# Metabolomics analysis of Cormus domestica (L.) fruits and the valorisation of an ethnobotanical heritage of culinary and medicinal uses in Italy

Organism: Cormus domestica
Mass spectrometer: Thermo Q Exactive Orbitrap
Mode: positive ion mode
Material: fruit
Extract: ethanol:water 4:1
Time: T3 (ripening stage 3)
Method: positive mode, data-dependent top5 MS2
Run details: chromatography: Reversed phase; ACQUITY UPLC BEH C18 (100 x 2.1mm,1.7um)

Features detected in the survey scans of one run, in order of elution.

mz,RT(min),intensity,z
266.1725,7.91,4.0e6,-
244.1905,7.91,3.9e6,-
226.1798,7.91,2.5e6,-
202.2163,7.91,1.6e6,-
289.1772,7.91,5.6e5,-
297.1960,7.93,1.7e6,-
187.1802,7.93,9.3e5,-
663.7988,7.93,6.4e5,3
351.1775,7.96,2.5e6,1
237.1457,7.96,2.0e6,-
249.1846,7.96,1.4e6,-
210.9991,7.96,1.1e6,-
228.2319,7.96,1.1e6,-
271.1665,7.96,9.7e5,-
229.1796,7.96,9.2e5,-
360.2893,7.96,6.6e5,-
441.2094,7.96,5.0e5,-
262.0329,7.97,2.5e6,-
240.0508,7.97,1.6e6,-
367.2090,7.97,1.0e6,-
282.2038,7.98,5.1e6,1
228.1956,7.98,4.7e6,1
250.1775,7.98,4.1e6,1
247.1302,7.98,1.9e6,-
165.1272,7.98,1.3e6,-
225.1483,7.98,1.2e6,-
266.1516,7.98,5.1e5,-
315.1777,7.98,4.9e5,-
279.0932,8.00,6.1e6,1
301.0751,8.00,3.5e6,1
249.1458,8.00,8.5e5,-
182.9854,8.00,5.9e5,-
442.3371,8.00,5.4e5,-
125.9861,8.01,4.7e6,-
141.9584,8.01,4.0e6,-
447.2924,8.01,1.8e6,1
323.1463,8.02,5.7e5,-
127.9791,8.04,2.4e6,-
295.1881,8.04,1.9e6,-
225.1958,8.04,1.5e6,-
